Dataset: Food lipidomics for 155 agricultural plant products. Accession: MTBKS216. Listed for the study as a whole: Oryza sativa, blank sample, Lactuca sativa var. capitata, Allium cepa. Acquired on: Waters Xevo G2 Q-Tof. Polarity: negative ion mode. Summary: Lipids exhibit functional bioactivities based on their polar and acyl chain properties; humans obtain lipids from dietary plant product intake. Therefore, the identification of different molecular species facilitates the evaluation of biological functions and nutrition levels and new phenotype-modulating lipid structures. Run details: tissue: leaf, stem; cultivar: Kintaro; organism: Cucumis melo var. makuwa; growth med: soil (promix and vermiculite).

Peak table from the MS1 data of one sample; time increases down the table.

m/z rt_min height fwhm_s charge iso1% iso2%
324.713 11.93 1.9e2 2 - - -
231.939 11.93 2.2e2 1 - - -
110.037 11.94 2.0e2 2 - - -
695.468 11.95 3.8e2 2 - - -
255.822 11.95 2.1e2 3 - - -
197.805 11.96 3.8e2 3 - - -
219.851 11.96 2.8e2 2 - - -
243.957 11.96 2.6e2 2 - - -
142.885 11.96 2.5e2 3 - - -
197.812 11.97 4.5e2 1 - - -
698.474 11.97 3.4e2 3 - - -
756.438 11.97 2.1e2 3 - - -
119.947 11.97 2.1e2 3 - - -
142.882 11.97 3.1e2 3 - - -
195.811 11.98 5.0e2 2 - - -
754.434 11.98 4.0e2 2 - - -
146.968 11.98 3.3e2 2 - - -
130.042 11.98 2.1e2 2 - - -
322.713 11.99 5.9e2 3 - - -
937.512 11.99 4.7e2 1 - - -
324.710 11.99 2.3e2 6 - - -
127.053 11.99 2.1e2 5 - - -
299.194 12.00 4.0e2 2 - - -
187.945 12.00 3.0e2 2 - - -
101.936 12.00 3.0e2 3 - - -
939.538 12.00 2.1e2 1 - - -
693.450 12.00 5.2e2 5 - - -
344.183 12.00 3.0e2 3 - - -
180.841 12.01 7.3e2 4 - - -
159.978 12.01 6.2e2 2 - - -
197.809 12.01 5.6e2 7 - - -
142.886 12.02 3.1e2 1 - - -
756.455 12.02 3.3e2 4 - - -
144.881 12.02 3.3e2 3 - - -
697.481 12.03 3.8e2 4 - - -
755.426 12.03 2.2e2 5 - - -
157.932 12.03 3.5e2 3 - - -
199.808 12.03 2.6e2 2 - - -
156.897 12.03 2.4e2 2 - - -
299.203 12.03 6.2e2 3 - - -
754.431 12.04 3.1e2 3 - - -
195.810 12.05 5.2e2 2 - - -
142.880 12.05 4.9e2 2 - - -
243.905 12.05 2.1e2 2 - - -
318.720 12.06 2.3e2 3 - - -
219.845 12.06 3.9e2 2 - - -
694.459 12.06 2.9e2 2 - - -
146.968 12.07 5.5e2 3 - - -
106.041 12.07 2.3e2 1 - - -
670.459 12.08 6.7e2 4 - - -
693.456 12.08 5.4e2 6 - - -
124.049 12.08 3.2e2 2 - - -
134.036 12.08 2.1e2 1 - - -
219.841 12.08 3.2e2 3 - - -
107.025 12.08 2.0e2 3 - - -
221.842 12.09 2.6e2 3 - - -
255.820 12.09 2.5e2 1 - - -
101.935 12.09 2.4e2 2 - - -
694.449 12.09 2.4e2 2 - - -
174.861 12.09 3.2e2 2 - - -
938.540 12.09 2.9e2 1 - - -
732.438 12.10 3.5e2 1 - - -
148.055 12.10 3.9e2 1 - - -
691.445 12.11 5.0e2 2 - - -
123.056 12.11 2.2e2 3 - - -
322.713 12.11 4.4e2 2 - - -
180.861 12.11 4.1e2 2 - - -
697.481 12.11 2.8e2 5 - - -
734.447 12.11 2.7e2 2 - - -
695.464 12.12 5.9e2 2 - - -
320.716 12.13 4.1e2 1 - - -
195.812 12.13 5.4e2 5 - - -
734.461 12.13 2.6e2 2 - - -
939.543 12.13 2.1e2 1 - - -
199.809 12.14 3.6e2 2 - - -
182.839 12.14 2.0e2 2 - - -
197.805 12.14 6.0e2 4 - - -
778.423 12.14 2.2e2 2 - - -
137.008 12.14 1.9e2 4 - - -
142.883 12.15 3.4e2 4 - - -
672.470 12.15 4.3e2 11 - - -
299.202 12.15 3.9e2 4 - - -
756.444 12.15 3.6e2 2 - - -
127.051 12.15 2.4e2 2 - - -
181.937 12.15 2.2e2 3 - - -
324.717 12.15 2.2e2 3 - - -
142.879 12.15 2.0e2 3 - - -
199.803 12.17 2.8e2 3 - - -
938.537 12.18 2.7e2 2 - - -
694.443 12.18 2.2e2 4 - - -
696.467 12.19 2.0e2 5 - - -
937.537 12.19 3.6e2 4 - - -
320.720 12.19 2.3e2 2 - - -
136.050 12.19 2.3e2 2 - - -
243.899 12.19 2.2e2 3 - - -
148.047 12.20 3.5e2 2 - - -
299.200 12.20 4.5e2 2 - - -
187.941 12.20 2.9e2 2 - - -
693.444 12.20 6.2e2 4 - - -
159.893 12.20 2.4e2 4 - - -
756.444 12.21 4.4e2 2 - - -
691.435 12.21 4.1e2 10 - - -
123.057 12.22 4.3e2 2 - - -
734.442 12.22 2.4e2 2 - - -
134.036 12.23 3.5e2 2 - - -
734.463 12.23 3.4e2 2 - - -
692.433 12.23 2.3e2 4 - - -
492.105 12.23 2.2e2 2 - - -
324.717 12.23 1.9e2 2 - - -
695.470 12.24 5.1e2 2 - - -
937.532 12.24 3.5e2 7 - - -
694.454 12.24 2.9e2 6 - - -
318.715 12.24 2.1e2 2 - - -
320.713 12.24 3.1e2 6 - - -
693.446 12.25 4.6e2 3 - - -
142.881 12.25 3.5e2 6 - - -
219.845 12.26 3.0e2 2 - - -
732.449 12.26 3.0e2 5 - - -
107.023 12.26 2.4e2 2 - - -
124.050 12.26 3.1e2 2 - - -
199.802 12.26 2.7e2 2 - - -
756.425 12.26 2.2e2 1 - - -
255.821 12.27 3.1e2 2 - - -
737.449 12.27 3.6e2 2 - - -
691.428 12.28 4.7e2 1 - - -
754.446 12.28 2.5e2 2 - - -
300.207 12.28 2.4e2 4 - - -
148.050 12.28 2.4e2 2 - - -
324.713 12.28 2.3e2 2 - - -
187.944 12.29 3.5e2 2 - - -
322.718 12.30 3.4e2 7 - - -
778.434 12.30 1.9e2 1 - - -
757.444 12.31 4.4e2 3 - - -
221.839 12.31 2.8e2 2 - - -
299.202 12.32 6.4e2 1 - - -
180.857 12.32 3.0e2 3 - - -
322.712 12.32 2.5e2 2 - - -
696.460 12.33 2.2e2 3 - - -
122.038 12.33 2.0e2 4 - - -
219.846 12.33 2.8e2 2 - - -
732.462 12.33 3.7e2 1 - - -
697.481 12.33 3.1e2 2 - - -
187.946 12.33 1.9e2 2 - - -
197.809 12.34 5.4e2 8 - - -
219.841 12.34 3.7e2 2 - - -
144.879 12.34 3.0e2 4 - - -
695.480 12.34 4.5e2 3 - - -
694.452 12.35 2.8e2 3 - - -
142.883 12.35 2.3e2 3 - - -
756.454 12.35 2.2e2 5 - - -
124.050 12.35 2.7e2 5 - - -
180.842 12.36 7.0e2 2 - - -
146.964 12.36 4.3e2 2 - - -
938.541 12.36 3.7e2 1 - - -
691.431 12.37 4.4e2 3 - - -
953.536 12.37 2.3e2 2 - - -
243.949 12.37 2.4e2 1 - - -
146.967 12.38 3.8e2 9 - - -
219.842 12.40 3.6e2 2 - - -
697.479 12.40 3.0e2 2 - - -
485.281 12.40 2.8e2 3 - - -
189.858 12.40 2.4e2 2 - - -
106.040 12.40 2.0e2 6 - - -
320.718 12.40 4.2e2 2 - - -
107.024 12.40 2.6e2 1 - - -
136.050 12.40 2.1e2 2 - - -
693.454 12.41 4.9e2 7 - - -
121.039 12.41 2.4e2 5 - - -
201.957 12.41 2.1e2 3 - - -
180.862 12.41 2.3e2 2 - - -
160.891 12.41 2.1e2 3 - - -
124.052 12.42 2.4e2 2 - - -
299.199 12.42 5.5e2 3 - - -
257.816 12.42 3.0e2 2 - - -
174.866 12.43 2.0e2 2 - - -
199.805 12.43 3.1e2 5 - - -
691.441 12.43 4.3e2 5 - - -
146.963 12.43 4.0e2 3 - - -
195.812 12.43 4.0e2 2 - - -
697.466 12.44 4.2e2 2 - - -
219.844 12.44 3.0e2 1 - - -
937.525 12.44 2.9e2 3 - - -
320.721 12.45 4.0e2 1 - - -
106.042 12.46 3.4e2 1 - - -
733.440 12.46 2.8e2 2 - - -
696.466 12.46 4.0e2 1 - - -
243.898 12.46 2.2e2 2 - - -
297.866 12.47 3.1e2 2 - - -
148.053 12.47 3.2e2 2 - - -
672.473 12.47 2.7e2 4 - - -
137.011 12.47 2.2e2 2 - - -
324.712 12.48 2.3e2 5 - - -
136.053 12.48 2.2e2 3 - - -
754.440 12.48 2.1e2 2 1 51 -
197.809 12.48 7.1e2 8 - - -
221.842 12.48 3.8e2 1 - - -
142.882 12.48 3.4e2 9 - - -
320.716 12.49 3.5e2 6 - - -
322.716 12.50 4.5e2 3 - - -
255.820 12.51 4.0e2 2 - - -
144.882 12.51 5.6e2 3 - - -
938.549 12.51 2.1e2 2 - - -
299.202 12.51 4.7e2 10 - - -
695.474 12.51 4.6e2 3 - - -
127.052 12.52 5.1e2 3 - - -
195.809 12.53 4.3e2 6 - - -
694.454 12.53 2.4e2 2 - - -
937.527 12.54 2.3e2 3 - - -
221.840 12.54 2.2e2 3 - - -
120.057 12.54 2.2e2 4 - - -
693.440 12.55 5.7e2 5 - - -
734.465 12.55 2.2e2 4 - - -
146.963 12.56 4.7e2 3 - - -
136.049 12.56 2.8e2 2 - - -
693.451 12.56 6.1e2 4 - - -
138.019 12.57 3.2e2 2 - - -
197.806 12.57 2.9e2 4 - - -
324.713 12.57 2.4e2 3 - - -
320.721 12.57 4.8e2 3 - - -
162.896 12.57 2.6e2 2 - - -
255.823 12.58 2.6e2 3 - - -
243.902 12.59 4.6e2 2 - - -
756.450 12.59 3.7e2 3 - - -
694.451 12.59 3.3e2 4 - - -
953.520 12.59 5.6e2 2 - - -
144.884 12.59 3.2e2 3 - - -
120.053 12.59 3.0e2 2 - - -
134.034 12.59 2.7e2 1 - - -
124.053 12.60 2.1e2 2 - - -
692.446 12.60 2.9e2 3 - - -
952.511 12.60 4.8e2 1 - - -
136.053 12.60 2.4e2 2 - - -
142.883 12.61 3.1e2 4 - - -
219.846 12.61 2.8e2 2 - - -
136.051 12.62 2.2e2 5 - - -
322.712 12.62 4.7e2 3 - - -
698.482 12.62 2.1e2 1 - - -
695.463 12.63 5.1e2 4 - - -
144.880 12.64 4.3e2 2 - - -
754.421 12.64 2.9e2 2 - - -
121.041 12.64 2.6e2 1 - - -
106.037 12.64 3.2e2 2 - - -
110.043 12.64 2.4e2 2 - - -
221.840 12.65 2.3e2 3 - - -
324.715 12.65 2.0e2 2 - - -
142.880 12.65 2.9e2 3 - - -
243.897 12.66 2.4e2 2 - - -
134.893 12.66 1.9e2 2 - - -
146.966 12.67 7.3e2 5 - - -
219.847 12.67 4.4e2 1 - - -
123.055 12.67 3.6e2 1 - - -
219.844 12.68 4.2e2 3 - - -
320.719 12.68 3.8e2 2 - - -
121.041 12.69 2.4e2 3 - - -
430.630 12.69 2.0e2 1 - - -
670.459 12.69 5.8e2 4 - - -
695.466 12.70 7.5e2 4 - - -
672.469 12.71 4.6e2 1 - - -
182.835 12.71 3.2e2 2 - - -
134.037 12.71 2.7e2 3 - - -
691.438 12.71 7.2e2 5 - - -
245.943 12.71 2.1e2 2 - - -
697.482 12.72 5.0e2 2 - - -
127.051 12.72 2.3e2 5 - - -
696.468 12.73 4.7e2 3 - - -
123.060 12.73 2.2e2 1 - - -
756.444 12.73 4.8e2 2 - - -
144.883 12.74 4.2e2 2 - - -
672.470 12.74 4.0e2 2 - - -
692.440 12.74 3.6e2 6 - - -
221.841 12.74 3.0e2 2 - - -
698.487 12.74 2.1e2 4 - - -
121.045 12.74 2.0e2 3 - - -
142.881 12.75 3.4e2 2 - - -
197.809 12.75 2.4e2 7 - - -
754.421 12.76 2.2e2 3 - - -
691.432 12.76 5.1e2 4 - - -
106.041 12.76 2.7e2 3 - - -
136.053 12.76 2.4e2 4 - - -
243.901 12.77 3.2e2 2 - - -
123.057 12.77 2.3e2 2 - - -
322.713 12.77 3.9e2 14 - - -
137.007 12.78 2.4e2 2 - - -
257.821 12.78 3.2e2 5 - - -
261.887 12.79 3.0e2 3 - - -
187.859 12.79 2.9e2 2 - - -
191.852 12.79 2.3e2 2 - - -
221.844 12.79 4.9e2 2 - - -
324.711 12.79 2.5e2 1 - - -
121.039 12.79 2.4e2 1 - - -
299.864 12.79 2.2e2 1 - - -
142.886 12.80 2.8e2 3 - - -
162.840 12.80 2.1e2 1 - - -
148.053 12.81 3.3e2 1 - - -
695.471 12.81 6.4e2 3 - - -
243.896 12.81 5.4e2 2 - - -
320.716 12.82 4.1e2 8 - - -
1301.746 12.82 3.7e2 1 - - -
691.431 12.82 6.0e2 5 - - -
219.847 12.82 6.0e2 2 - - -
109.036 12.82 4.6e2 2 - - -
144.882 12.82 3.5e2 5 - - -
257.815 12.83 2.1e2 2 - - -
100.935 12.84 3.5e2 2 - - -
261.894 12.84 2.9e2 3 - - -
320.714 12.85 2.9e2 1 - - -
671.470 12.86 7.5e2 6 - - -
672.461 12.86 4.4e2 3 1 36 -
243.899 12.86 5.2e2 5 - - -
255.822 12.86 2.7e2 4 - - -
691.441 12.86 6.9e2 3 - - -
322.718 12.86 2.5e2 3 - - -
694.456 12.87 3.1e2 2 - - -
134.035 12.87 2.3e2 4 - - -
324.715 12.88 2.1e2 4 - - -
158.974 12.89 5.5e2 7 - - -
136.051 12.89 2.4e2 3 - - -
216.879 12.90 3.4e2 3 - - -
100.932 12.90 5.5e2 3 - - -
160.839 12.90 2.8e2 4 - - -
191.857 12.90 2.1e2 3 - - -
697.474 12.90 3.7e2 3 - - -
106.045 12.90 2.6e2 2 - - -
142.881 12.90 2.1e2 3 - - -
137.008 12.91 2.9e2 3 - - -
160.844 12.91 2.3e2 3 - - -
189.858 12.91 2.3e2 5 - - -
693.442 12.91 5.8e2 2 - - -
320.715 12.91 3.5e2 2 - - -
695.459 12.92 3.9e2 2 - - -
257.819 12.92 2.0e2 1 - - -
187.865 12.93 3.0e2 2 - - -
243.901 12.93 2.0e2 3 - - -
124.052 12.94 3.1e2 3 - - -
134.033 12.94 5.9e2 1 - - -
691.436 12.94 4.3e2 3 - - -
322.716 12.94 3.8e2 5 - - -
144.923 12.95 2.6e2 2 - - -
164.838 12.95 2.2e2 1 - - -
148.049 12.95 2.8e2 3 - - -
261.897 12.96 2.3e2 2 - - -
243.896 12.96 2.2e2 2 - - -
144.881 12.96 3.4e2 7 - - -
135.043 12.96 2.0e2 2 - - -
191.860 12.97 2.2e2 4 - - -
671.469 12.97 5.8e2 5 - - -
189.859 12.97 2.7e2 2 - - -
137.010 12.97 2.4e2 4 - - -
123.056 12.97 2.0e2 5 - - -
672.474 12.98 4.1e2 3 - - -
304.915 12.99 3.1e2 3 - - -
134.032 12.99 3.4e2 2 - - -
691.425 13.00 3.9e2 3 - - -
100.934 13.01 3.2e2 2 - - -
693.448 13.02 4.5e2 3 - - -
106.038 13.02 2.9e2 1 - - -
219.848 13.03 4.3e2 4 - - -
324.715 13.03 3.0e2 1 - - -
261.889 13.03 2.0e2 1 - - -
122.037 13.04 5.6e2 1 - - -
130.966 13.04 2.4e2 5 - - -
136.047 13.04 2.0e2 2 - - -
691.430 13.05 2.6e2 2 - - -
160.846 13.06 3.1e2 4 - - -
197.811 13.06 3.0e2 2 - - -
158.981 13.06 2.3e2 2 - - -
257.816 13.06 2.0e2 2 - - -
695.464 13.07 3.3e2 1 - - -
136.053 13.07 2.4e2 3 - - -
324.712 13.07 3.0e2 4 - - -
255.824 13.08 2.4e2 3 - - -
142.881 13.08 2.3e2 2 - - -
134.863 13.09 3.4e2 2 - - -
318.719 13.09 2.1e2 1 - - -
174.954 13.10 5.2e2 3 - - -
693.441 13.10 2.7e2 3 - - -
219.846 13.11 6.6e2 6 - - -
146.967 13.11 4.6e2 9 - - -
160.843 13.11 4.1e2 2 - - -
257.821 13.11 2.0e2 4 - - -
221.842 13.12 3.8e2 7 - - -
146.962 13.12 3.7e2 1 - - -
109.043 13.12 6.5e2 6 - - -
134.866 13.12 2.0e2 1 - - -
187.859 13.13 4.6e2 2 - - -
141.870 13.13 2.2e2 3 - - -
136.048 13.14 2.6e2 2 - - -
320.713 13.15 2.9e2 2 - - -
210.948 13.15 2.8e2 5 - - -
134.862 13.16 4.4e2 3 - - -
100.936 13.16 2.4e2 1 - - -
143.866 13.16 2.0e2 3 - - -
189.856 13.16 5.1e2 3 - - -
187.862 13.17 3.3e2 2 - - -
691.426 13.17 3.9e2 1 - - -
132.867 13.17 3.6e2 3 - - -
182.920 13.19 3.8e2 2 - - -
146.939 13.19 2.7e2 3 - - -
276.739 13.19 2.0e2 2 - - -
322.715 13.19 5.0e2 6 - - -
